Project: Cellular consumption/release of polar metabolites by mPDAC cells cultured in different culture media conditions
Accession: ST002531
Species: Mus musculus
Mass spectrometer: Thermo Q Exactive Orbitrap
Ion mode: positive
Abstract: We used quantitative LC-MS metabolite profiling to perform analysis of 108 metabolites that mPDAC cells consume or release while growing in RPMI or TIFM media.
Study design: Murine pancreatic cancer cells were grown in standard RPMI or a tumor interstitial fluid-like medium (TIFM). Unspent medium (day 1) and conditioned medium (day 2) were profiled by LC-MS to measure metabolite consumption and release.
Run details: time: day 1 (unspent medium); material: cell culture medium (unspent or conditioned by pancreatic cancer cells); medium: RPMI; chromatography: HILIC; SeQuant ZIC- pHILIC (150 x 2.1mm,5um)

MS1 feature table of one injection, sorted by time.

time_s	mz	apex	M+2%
665	228.135	4.1e4	-
665	140.119	4.1e4	-
666	288.177	5.7e5	-
666	249.046	5.0e5	-
666	139.098	2.0e5	-
666	271.134	1.3e5	-
666	318.080	7.0e4	-
666	349.213	5.8e4	-
666	865.325	5.1e4	-
666	251.042	4.7e4	-
666	342.203	4.5e4	-
666	168.066	4.0e4	-
666	164.129	4.0e4	-
668	243.120	2.8e5	-
668	136.043	2.2e5	-
668	292.103	1.3e5	-
668	164.930	1.2e5	-
668	238.059	8.1e4	-
668	235.093	5.7e4	-
668	147.071	5.5e4	-
668	148.074	5.1e4	-
668	287.193	4.9e4	-
668	383.179	4.4e4	-
668	103.956	4.0e4	-
669	306.132	1.9e5	-
669	403.085	1.6e5	-
669	212.106	1.3e5	-
669	262.908	1.2e5	-
669	260.077	8.7e4	-
669	300.892	6.5e4	-
669	250.093	5.6e4	-
669	102.092	4.3e4	-
670	206.103	4.6e4	-
676	433.888	2.9e5	-
676	414.885	5.9e4	-
676	557.861	5.5e4	-
676	654.771	4.6e4	-
677	438.843	3.4e5	-
677	416.861	3.0e5	-
677	353.921	1.9e5	-
677	531.865	1.4e5	-
677	460.825	7.4e4	-
677	676.752	6.9e4	-
677	540.835	5.4e4	-
677	400.901	5.4e4	-
677	211.108	4.7e4	-
677	399.904	4.0e4	-
679	336.895	2.3e5	-
679	629.841	8.9e4	-
679	536.821	7.7e4	-
679	671.798	6.1e4	-
679	634.797	6.0e4	-
679	573.821	4.7e4	-
679	344.229	4.0e4	-
680	176.962	5.0e4	-
680	578.776	4.4e4	-
681	414.897	6.0e4	-
681	460.868	4.5e4	-
682	252.081	1.1e5	-
682	278.911	6.1e4	-
682	311.314	4.1e4	-
683	358.877	1.9e5	-
683	534.857	5.4e4	-
685	218.125	3.8e5	-
685	436.880	7.7e4	-
686	213.088	8.0e4	-
686	192.066	7.3e4	-
687	237.088	1.5e5	-
687	380.859	1.4e5	-
687	338.902	1.1e5	-
688	471.220	1.9e5	-
688	240.926	1.5e5	-
689	198.098	1.2e5	-
691	247.141	3.1e5	-
691	386.994	4.3e4	-
692	203.053	2.9e5	-
692	478.836	1.2e5	-
692	255.098	4.0e4	-
693	244.080	2.9e5	-
693	250.093	5.0e4	-
694	272.126	2.8e5	-
696	293.146	1.4e5	-
696	161.096	8.3e4	-
696	212.085	8.1e4	-
696	216.124	4.5e4	-
696	234.186	4.3e4	-
697	141.079	1.0e5	-
697	318.125	6.5e4	-
697	155.118	6.3e4	-
697	246.134	6.0e4	-
697	382.884	4.7e4	-
697	243.135	4.5e4	-
698	278.124	1.1e5	-
698	481.215	1.1e5	-
698	458.862	5.5e4	-
699	301.151	1.6e5	-
699	518.128	1.2e5	-
699	247.104	8.7e4	-
699	362.173	7.2e4	-
699	360.884	6.2e4	-
